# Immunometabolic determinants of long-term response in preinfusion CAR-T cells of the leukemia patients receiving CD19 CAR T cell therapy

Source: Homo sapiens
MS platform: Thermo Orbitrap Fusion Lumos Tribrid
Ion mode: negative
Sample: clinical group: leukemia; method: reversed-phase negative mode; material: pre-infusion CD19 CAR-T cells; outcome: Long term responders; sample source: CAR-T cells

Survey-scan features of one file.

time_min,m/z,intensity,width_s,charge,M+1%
7.07,202.093,4.0e5,7,-,-
7.08,202.100,2.3e5,5,-,-
7.10,202.049,1.1e5,3,-,-
7.11,229.145,2.9e5,3,1,14
7.11,174.999,9.2e4,5,-,-
7.11,179.072,5.5e4,3,-,-
7.12,246.981,3.1e5,5,-,-
7.12,249.023,6.2e4,3,-,-
7.17,208.061,3.1e5,3,-,-
7.17,202.061,3.0e5,7,-,-
7.17,204.989,2.6e5,33,-,-
7.17,116.929,2.2e5,9,-,-
7.17,224.996,1.8e5,37,-,-
7.17,201.683,1.7e5,2,-,-
7.17,255.006,1.6e5,65,-,-
7.17,202.102,1.5e5,3,-,-
7.17,198.984,1.0e5,8,-,-
7.17,234.984,7.3e4,5,-,-
7.17,274.976,5.0e4,5,-,-
7.18,218.989,3.1e5,6,-,-
7.18,238.995,2.4e5,6,-,-
7.18,197.022,1.0e5,4,-,-
7.19,202.096,3.7e5,4,-,-
7.19,202.047,1.8e5,5,-,-
7.19,260.998,1.6e5,10,-,-
7.19,202.112,1.3e5,5,-,-
7.19,202.476,1.2e5,3,3,54
7.19,201.999,1.2e5,2,-,-
7.21,201.352,7.4e4,11,-,-
7.23,166.051,1.5e5,7,-,-
7.24,194.989,1.1e5,21,-,-
7.24,130.993,1.0e5,8,-,-
7.25,241.047,5.2e4,3,-,-
7.29,197.004,1.3e5,64,-,-
7.30,202.474,2.6e5,2,-,-
7.30,201.681,1.8e5,5,-,-
7.30,319.039,8.4e4,41,-,-
7.30,125.036,7.3e4,33,-,-
7.31,173.119,7.7e4,4,-,-
7.33,146.988,1.0e5,14,-,-
7.34,308.998,3.8e5,33,-,-
7.34,323.014,3.6e5,66,-,-
7.34,303.008,2.8e5,42,-,-
7.34,216.990,1.5e5,34,-,-
7.34,285.017,1.0e5,60,-,-
7.34,180.990,9.3e4,4,-,-
7.34,199.000,7.2e4,38,-,-
7.34,217.009,6.7e4,24,-,-
7.34,211.019,6.2e4,41,-,-
7.36,202.099,3.3e5,6,-,-
7.36,201.685,2.6e5,4,-,-
7.36,248.980,1.4e5,5,-,-
7.36,227.129,9.2e4,4,-,-
7.36,297.047,8.7e4,3,-,-
7.36,141.031,6.1e4,36,-,-
7.38,207.102,2.1e5,4,-,-
7.38,251.093,1.4e5,4,-,-
7.38,178.994,1.1e5,40,-,-
7.40,229.010,1.9e5,38,-,-
7.41,166.051,8.7e4,5,-,-
7.42,202.115,8.0e4,8,-,-
7.43,162.999,7.9e4,5,-,-
7.44,214.994,2.6e5,40,-,-
7.44,226.995,2.0e5,42,-,-
7.44,285.207,7.5e4,11,-,-
7.45,220.985,2.7e5,10,-,-
7.45,280.986,2.6e5,42,-,-
7.45,262.995,2.5e5,48,-,-
7.45,223.000,2.2e5,36,-,-
7.45,288.992,1.8e5,53,-,-
7.45,333.017,1.6e5,79,-,-
7.45,353.024,1.5e5,60,-,-
7.45,154.993,1.2e5,6,-,-
7.45,202.992,1.1e5,9,-,-
7.45,265.010,1.1e5,78,-,-
7.45,260.980,9.1e4,35,-,-
7.45,142.993,6.5e4,18,-,-
7.45,213.015,6.5e4,34,-,-
7.45,174.999,6.1e4,9,-,-
7.45,116.026,5.5e4,42,-,-
7.46,283.001,3.7e5,28,-,-
7.46,242.987,2.9e5,31,-,-
7.46,259.001,2.5e5,36,-,-
7.46,319.002,2.4e5,80,-,-
7.46,236.996,2.3e5,43,-,-
7.46,202.046,1.4e5,12,-,-
7.46,257.004,1.3e5,39,-,-
7.46,269.022,1.1e5,32,-,-
7.46,219.005,1.1e5,47,-,-
7.46,134.036,9.7e4,34,-,-
7.46,122.036,9.5e4,25,-,-
7.46,349.030,9.4e4,55,-,-
7.46,249.016,9.2e4,40,-,-
7.46,148.052,8.2e4,32,-,-
7.46,271.019,7.2e4,39,-,-
7.46,136.052,7.0e4,36,-,-
7.46,116.035,6.4e4,62,-,-
7.46,130.041,6.1e4,31,-,-
7.46,335.034,6.0e4,58,-,-
7.46,337.030,2.0e5,48,-,-
7.46,202.102,1.5e5,7,-,-
7.46,317.023,1.0e5,59,-,-
7.46,347.034,7.6e4,43,-,-
7.46,187.134,5.2e4,9,-,-
7.47,201.682,1.9e5,5,-,-
7.47,212.998,1.1e5,64,-,-
7.47,284.981,1.0e5,20,-,-
7.47,201.999,8.6e4,10,-,-
7.47,289.028,5.5e4,26,-,-
7.47,178.293,5.2e4,5,-,-
7.48,211.036,2.9e5,3,-,-
7.49,126.905,1.6e5,46,-,-
7.49,127.015,1.1e5,86,-,-
7.50,236.980,2.1e5,4,-,-
7.50,252.975,5.2e4,6,-,-
7.50,234.984,5.2e4,9,-,-
7.53,351.046,8.2e4,34,-,-
7.54,235.000,1.4e5,58,-,-
7.54,277.010,1.1e5,56,-,-
7.56,209.155,1.2e5,3,-,-
7.56,253.145,1.1e5,3,-,-
7.57,294.983,1.6e5,7,-,-
7.57,379.040,7.8e4,40,-,-
7.58,106.041,3.6e5,32,-,-
7.58,336.993,3.2e5,31,-,-
7.58,268.986,3.0e5,17,-,-
7.58,272.997,3.0e5,39,-,-
7.58,287.013,2.9e5,35,-,-
7.58,316.987,2.8e5,18,-,-
7.58,326.989,2.7e5,37,-,-
7.58,331.001,2.5e5,81,-,-
7.58,315.008,2.3e5,42,-,-
7.58,252.991,2.3e5,32,-,-
7.58,230.987,2.2e5,6,-,-
7.58,202.043,1.7e5,3,-,-
7.58,310.995,1.7e5,57,-,-
7.58,231.006,1.7e5,44,-,-
7.58,228.990,1.5e5,32,-,-
7.58,109.041,1.5e5,31,-,-
7.58,261.016,1.5e5,33,-,-
7.58,297.017,9.8e4,60,-,-
7.58,178.293,5.5e4,5,-,-
7.58,140.996,5.2e4,23,-,-
7.59,207.006,5.2e4,23,-,-
7.60,318.983,3.4e5,28,-,-
7.61,296.980,1.6e5,10,-,-
7.61,121.045,1.3e5,95,-,-
7.61,251.096,1.2e5,4,-,-
7.64,342.983,1.4e5,23,-,-
7.66,202.105,3.3e5,2,-,-
7.66,112.999,2.5e5,96,-,-
7.66,307.019,2.1e5,26,-,-
7.66,319.019,2.1e5,33,-,-
7.66,473.283,1.5e5,37,-,-
7.66,245.004,1.4e5,56,-,-
7.66,137.036,1.3e5,50,-,-
7.66,122.025,1.1e5,80,-,-
7.66,111.020,1.1e5,82,-,-
7.66,126.031,6.4e4,33,-,-
7.66,121.030,6.2e4,53,-,-
7.67,295.001,2.4e5,50,-,-
7.67,244.985,1.4e5,46,-,-
7.68,283.019,8.6e4,39,-,-
7.69,202.047,2.8e5,6,-,-
7.69,202.115,1.7e5,13,-,-
7.69,210.999,1.2e5,61,-,-
7.69,389.043,5.2e4,4,-,-
7.70,332.999,3.1e5,42,-,-
7.70,202.052,2.5e5,2,-,-
7.70,369.036,1.9e5,37,-,-
7.71,379.001,3.7e5,56,-,-
7.71,355.020,3.7e5,45,-,-
7.71,284.997,3.1e5,43,-,-
7.71,353.005,3.1e5,50,-,-
7.71,339.008,3.0e5,81,-,-
7.71,346.995,2.7e5,24,-,-
7.71,351.008,2.5e5,83,-,-
7.71,254.987,2.4e5,27,-,-
7.71,267.007,2.3e5,40,-,-
7.71,312.992,2.3e5,38,-,-
7.71,335.014,2.1e5,52,-,-
7.71,367.020,1.9e5,47,-,-
7.71,348.993,1.8e5,65,-,-
7.71,274.995,1.8e5,44,-,-
7.71,327.008,1.8e5,46,-,-
7.71,202.038,1.6e5,4,-,-
7.71,365.024,1.5e5,57,-,-
7.71,293.004,1.4e5,87,-,-
7.71,385.031,1.3e5,57,-,-
7.71,339.026,1.1e5,47,-,-
7.71,356.980,7.2e4,9,-,-
7.71,547.043,5.8e4,12,-,-
7.71,363.046,5.3e4,21,-,-
7.72,286.977,1.4e5,4,-,-
7.72,309.017,1.1e5,47,-,-
7.72,251.012,9.3e4,40,-,-
7.72,411.047,7.8e4,29,-,-
7.72,281.022,6.9e4,38,-,-
7.75,202.475,3.4e5,3,-,-
7.75,338.989,3.2e5,22,-,-
